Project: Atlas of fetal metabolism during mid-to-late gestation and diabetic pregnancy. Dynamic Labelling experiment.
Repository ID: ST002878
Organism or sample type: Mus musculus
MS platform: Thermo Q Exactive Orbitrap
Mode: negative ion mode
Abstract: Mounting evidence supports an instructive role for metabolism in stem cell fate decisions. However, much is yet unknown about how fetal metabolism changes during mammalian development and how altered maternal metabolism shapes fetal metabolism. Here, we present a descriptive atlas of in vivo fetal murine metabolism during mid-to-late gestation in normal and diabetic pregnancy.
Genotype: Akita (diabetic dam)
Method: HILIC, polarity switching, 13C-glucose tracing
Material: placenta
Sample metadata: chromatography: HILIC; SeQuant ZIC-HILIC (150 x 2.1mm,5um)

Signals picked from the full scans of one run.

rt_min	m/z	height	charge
20.70	412.8611	1.5e4	-
20.70	76.0026	1.4e4	-
20.70	544.8439	1.4e4	-
20.76	430.8584	3.2e4	-
20.76	229.0714	1.8e4	-
20.76	126.9036	1.3e4	-
20.81	296.8740	3.4e4	-
20.81	223.0272	1.4e4	-
20.81	107.0365	1.4e4	-
20.81	441.8503	1.4e4	-
20.81	141.0543	1.3e4	-
20.81	121.0029	1.3e4	-
20.81	492.8616	1.3e4	-
20.87	485.8773	5.8e4	-
20.87	292.9154	4.7e4	-
20.87	276.9257	1.6e4	-
20.87	124.9900	1.6e4	-
20.87	447.9945	1.5e4	-
20.87	255.0989	1.5e4	-
20.87	126.0376	1.4e4	-
20.87	257.9238	1.4e4	-
20.87	467.8667	1.4e4	-
20.87	117.0542	1.2e4	-
20.92	232.9359	1.5e5	-
20.92	370.8921	3.4e4	-
20.92	510.8739	2.8e4	-
20.92	196.0614	1.7e4	-
20.97	139.0056	1.5e5	-
20.97	154.9707	1.0e5	-
20.97	76.9810	2.8e4	-
20.97	389.8899	2.4e4	-
20.97	409.8962	2.3e4	-
20.97	74.9893	1.8e4	-
20.97	310.8766	1.6e4	-
20.97	214.9377	1.4e4	-
20.97	563.8540	1.3e4	-
20.97	507.9606	1.3e4	-
21.08	155.9579	4.0e4	-
21.08	214.9254	3.3e4	-
21.08	352.8819	3.2e4	-
21.08	432.8970	2.4e4	-
21.08	274.8910	2.3e4	-
21.08	94.9823	2.1e4	-
21.08	152.9849	2.1e4	-
21.14	162.9562	4.8e4	-
21.14	411.0882	4.2e4	-
21.14	112.0138	1.4e4	-
21.19	251.9462	4.5e4	-
21.19	232.9482	3.6e4	-
21.19	526.8464	3.2e4	-
21.19	242.1031	1.6e4	-
21.19	294.1781	1.6e4	-
21.19	436.8681	1.3e4	-
21.19	366.8497	1.3e4	-
21.19	166.0456	1.3e4	-
21.24	354.9024	2.0e4	-
21.24	288.0694	1.6e4	-
21.24	198.9654	1.6e4	-
21.24	144.1096	1.4e4	-
21.24	119.0349	1.2e4	-
21.30	566.8384	4.8e4	-
21.30	316.8818	2.9e4	-
21.30	233.9355	2.0e4	-
21.30	130.0495	1.5e4	-
21.30	97.0281	1.3e4	-
21.30	199.1327	1.3e4	-
21.36	92.0330	1.4e4	-
21.36	548.8276	1.4e4	-
21.36	114.9501	1.3e4	-
21.36	547.9533	1.3e4	-
21.36	138.0375	1.3e4	-
21.41	354.9200	1.7e4	-
21.46	370.8506	1.9e4	-
21.52	488.8613	3.4e4	-
21.52	122.0426	1.8e4	-
21.52	174.0770	1.7e4	-
21.52	155.0811	1.4e4	-
21.52	137.0706	1.4e4	-
21.57	410.8840	2.0e4	-
21.57	148.9511	1.9e4	-
21.57	234.9324	1.5e4	-
21.57	414.8564	1.5e4	-
21.57	201.0404	1.3e4	-
21.57	141.0543	1.3e4	-
21.57	71.0124	1.2e4	-
21.63	112.9978	1.1e4	-
21.68	94.0076	2.5e4	-
21.68	194.9634	2.0e4	-
21.74	174.9658	1.7e4	-
21.74	186.1122	1.6e4	-
21.79	552.7999	2.5e4	-
21.79	215.0920	2.2e4	-
21.79	262.1441	1.5e4	-
21.85	240.1423	2.0e4	-
21.85	171.0397	1.5e4	-
21.85	454.8361	1.3e4	-
21.85	343.0623	1.2e4	-
21.90	136.9899	3.1e4	-
21.95	155.0699	1.9e4	-
21.95	94.9947	1.4e4	-
22.01	108.0270	1.4e4	-
22.06	169.0604	2.0e4	-
22.12	156.9552	1.7e4	-
22.17	151.0610	4.1e4	-
22.17	498.7985	1.6e4	-
22.17	130.0131	1.6e4	-
22.17	92.0322	1.6e4	-
22.23	294.9106	6.7e4	-
22.23	276.9001	5.6e4	-
22.23	520.8071	1.7e4	-
22.23	94.0396	1.7e4	-
22.23	241.0832	1.6e4	-
22.23	117.0542	1.3e4	-
22.28	376.8590	1.0e5	1
22.28	385.8595	1.6e4	-
22.28	360.8867	1.6e4	-
22.34	96.9958	2.7e4	-
22.34	411.8306	1.5e4	-
22.34	199.1327	1.5e4	-
22.34	542.7888	1.3e4	-
22.39	316.8921	5.9e4	-
22.39	416.8518	3.9e4	-
22.39	342.8712	2.2e4	-
22.39	109.0281	1.8e4	-
22.39	200.0927	1.5e4	-
22.39	162.0770	1.4e4	-
22.45	382.8638	5.7e4	-
22.45	482.8227	3.9e4	-
22.45	363.8656	1.8e4	-
22.45	103.0287	1.5e4	-
22.45	198.0507	1.3e4	-
22.50	100.0025	1.0e5	-
22.50	96.0553	2.8e4	-
22.50	120.9950	2.8e4	-
22.50	340.9078	2.7e4	-
22.50	448.8353	2.5e4	-
22.50	588.7860	2.3e4	-
22.50	212.0926	1.9e4	-
22.55	153.0291	6.7e4	-
22.55	189.0406	4.3e4	-
22.55	355.8772	3.5e4	-
22.55	144.0189	2.4e4	-
22.55	216.0514	1.7e4	-
22.55	422.8560	1.6e4	-
22.55	230.1036	1.5e4	-
22.61	406.8793	3.4e4	-
22.61	72.9917	3.1e4	-
22.61	408.8560	2.5e4	-
22.61	540.8176	1.9e4	-
22.61	174.0407	1.7e4	-
22.66	478.8558	3.7e4	-
22.66	412.8842	3.3e4	-
22.66	133.0586	3.0e4	-
22.66	589.9086	2.5e4	-
22.72	99.0185	1.8e5	-
22.72	134.9840	1.5e5	-
22.72	120.0188	1.1e5	-
22.72	151.0498	9.0e4	-
22.72	138.0658	7.4e4	-
22.72	203.0562	6.4e4	-
22.72	180.0401	6.0e4	-
22.72	190.0609	4.6e4	-
22.72	112.0026	4.4e4	-
22.72	126.0182	4.1e4	-
22.72	109.0029	3.9e4	-
22.72	199.0611	3.8e4	-
22.72	124.0137	3.2e4	-
22.72	209.0668	3.1e4	-
22.72	123.0296	3.1e4	-
22.72	170.0557	3.1e4	-
22.72	207.0875	2.9e4	-
22.72	219.0511	2.1e4	-
22.72	165.0655	2.1e4	-
22.72	96.0314	1.9e4	-
22.77	92.0240	2.0e5	-
22.77	164.0451	1.9e5	-
22.77	152.0451	1.8e5	-
22.77	123.0549	1.7e5	-
22.77	138.0294	1.4e5	-
22.77	140.0450	1.3e5	-
22.77	173.0455	1.1e5	-
22.77	191.0561	9.5e4	-
22.77	111.0549	7.7e4	-
22.77	202.0722	7.2e4	-
22.77	144.0552	7.2e4	-
22.77	154.0607	7.1e4	-
22.77	193.0718	7.1e4	-
22.77	162.0294	6.4e4	-
22.77	94.0284	6.1e4	-
22.77	98.0345	5.9e4	-
22.77	177.0404	5.7e4	-
22.77	168.0400	5.5e4	-
22.77	128.0338	5.3e4	-
22.77	214.0723	4.8e4	-
22.77	84.0077	4.6e4	-
22.77	159.0297	4.5e4	-
22.77	190.0721	4.3e4	-
22.77	194.0558	4.2e4	-
22.77	117.0193	3.9e4	-
22.77	221.0668	3.9e4	-
